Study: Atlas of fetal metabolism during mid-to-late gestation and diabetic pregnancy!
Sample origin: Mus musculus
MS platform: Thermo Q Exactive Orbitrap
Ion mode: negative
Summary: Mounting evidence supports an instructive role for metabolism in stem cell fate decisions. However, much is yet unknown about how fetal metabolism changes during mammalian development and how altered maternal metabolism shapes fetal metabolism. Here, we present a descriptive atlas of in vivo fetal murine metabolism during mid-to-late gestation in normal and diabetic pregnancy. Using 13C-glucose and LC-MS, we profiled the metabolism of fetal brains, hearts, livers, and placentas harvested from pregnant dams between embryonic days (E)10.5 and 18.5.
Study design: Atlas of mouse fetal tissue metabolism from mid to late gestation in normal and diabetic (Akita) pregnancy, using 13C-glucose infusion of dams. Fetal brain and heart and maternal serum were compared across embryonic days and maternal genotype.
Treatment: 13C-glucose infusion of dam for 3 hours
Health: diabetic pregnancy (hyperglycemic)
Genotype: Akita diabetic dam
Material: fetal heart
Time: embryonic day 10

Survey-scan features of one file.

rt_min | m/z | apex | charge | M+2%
0.43 | 116.927 | 2.7e5 | - | -
0.43 | 117.928 | 2.7e4 | - | -
0.55 | 166.065 | 2.1e4 | - | -
0.66 | 182.896 | 4.0e4 | - | -
0.72 | 182.990 | 1.2e5 | - | -
0.83 | 182.938 | 1.2e5 | - | -
0.83 | 182.993 | 9.8e4 | - | -
0.83 | 184.935 | 3.8e4 | - | -
0.83 | 94.970 | 1.3e4 | - | -
0.89 | 182.899 | 7.9e4 | - | -
0.89 | 184.990 | 4.0e4 | - | -
0.89 | 166.078 | 3.2e4 | - | -
0.89 | 184.954 | 2.9e4 | - | -
0.89 | 166.032 | 2.7e4 | - | -
0.89 | 166.048 | 2.1e4 | - | -
0.95 | 166.083 | 1.2e4 | - | -
0.95 | 184.978 | 1.2e4 | - | -
1.06 | 116.928 | 2.1e5 | - | -
1.17 | 260.918 | 1.3e4 | - | -
1.23 | 166.066 | 2.1e4 | - | -
1.23 | 184.937 | 1.7e4 | - | -
1.48 | 857.520 | 3.6e5 | - | -
1.48 | 397.226 | 3.5e5 | - | -
1.53 | 250.146 | 2.6e5 | - | -
1.57 | 346.178 | 3.6e5 | - | -
1.57 | 547.419 | 3.3e5 | - | -
1.57 | 489.294 | 3.1e5 | - | -
1.62 | 91.039 | 3.1e5 | - | -
1.66 | 444.166 | 3.4e5 | - | -
1.66 | 299.149 | 3.3e5 | - | -
1.71 | 170.131 | 3.4e5 | - | -
1.71 | 357.265 | 3.3e5 | - | -
1.75 | 330.265 | 3.2e5 | - | -
1.75 | 166.040 | 3.0e5 | - | -
1.80 | 247.156 | 3.0e5 | - | -
1.80 | 452.278 | 2.6e5 | - | -
1.80 | 177.091 | 2.2e5 | - | -
1.80 | 221.082 | 1.8e5 | - | -
1.85 | 162.019 | 3.5e5 | - | -
1.85 | 139.076 | 2.5e5 | - | -
1.85 | 820.567 | 2.2e5 | - | -
1.85 | 870.586 | 1.6e5 | - | -
1.89 | 156.102 | 3.2e5 | - | -
1.89 | 136.039 | 2.9e5 | - | -
1.89 | 241.108 | 2.9e5 | - | -
1.89 | 257.139 | 2.6e5 | - | -
1.89 | 229.108 | 2.0e5 | - | -
1.89 | 243.124 | 2.0e5 | - | -
1.89 | 327.218 | 1.9e5 | - | -
1.94 | 281.103 | 3.6e5 | - | -
1.94 | 211.097 | 3.5e5 | - | -
1.94 | 215.092 | 3.1e5 | - | -
1.94 | 149.060 | 2.9e5 | - | -
1.94 | 229.144 | 2.9e5 | - | -
1.94 | 213.077 | 2.8e5 | - | -
1.94 | 197.081 | 2.4e5 | - | -
1.94 | 189.113 | 2.2e5 | - | -
1.94 | 182.989 | 2.2e5 | - | -
1.94 | 225.113 | 1.8e5 | - | -
1.94 | 201.076 | 1.7e5 | - | -
1.94 | 259.119 | 1.6e5 | - | -
1.94 | 285.171 | 1.5e5 | - | -
1.98 | 203.092 | 3.3e5 | - | -
1.98 | 400.198 | 2.6e5 | - | -
1.98 | 217.108 | 2.4e5 | - | -
1.98 | 84.008 | 1.5e5 | - | -
2.03 | 211.061 | 1.2e5 | - | -
2.08 | 213.964 | 1.9e5 | - | -
2.08 | 165.055 | 1.6e5 | - | -
2.08 | 113.023 | 1.5e5 | - | -
2.08 | 144.045 | 1.2e5 | - | -
2.13 | 171.011 | 3.5e5 | - | -
2.13 | 188.092 | 1.3e5 | - | -
2.13 | 182.971 | 1.1e5 | - | -
2.13 | 184.061 | 7.7e4 | - | -
2.13 | 97.028 | 6.5e4 | - | -
2.13 | 231.088 | 5.2e4 | - | -
2.18 | 206.022 | 3.0e5 | - | -
2.18 | 171.113 | 1.1e5 | - | -
2.18 | 242.007 | 1.1e5 | - | -
2.18 | 182.898 | 7.2e4 | - | -
2.18 | 78.957 | 6.4e4 | - | -
2.18 | 92.020 | 5.9e4 | - | -
2.18 | 128.034 | 5.0e4 | - | -
2.23 | 115.039 | 3.5e5 | - | -
2.27 | 112.960 | 6.2e4 | - | -
2.32 | 102.063 | 1.5e5 | - | -
2.32 | 204.033 | 5.6e4 | - | -
2.37 | 168.049 | 2.0e5 | - | -
2.37 | 221.103 | 1.1e5 | - | -
2.37 | 234.044 | 9.4e4 | - | -
2.37 | 102.037 | 7.4e4 | - | -
2.37 | 103.002 | 6.1e4 | - | -
2.43 | 190.054 | 2.8e5 | - | -
2.43 | 189.030 | 1.6e5 | - | -
2.43 | 301.049 | 1.1e5 | - | -
2.43 | 157.050 | 8.6e4 | - | -
2.43 | 161.081 | 8.3e4 | - | -
2.43 | 91.244 | 7.3e4 | - | -
2.43 | 209.045 | 7.0e4 | - | -
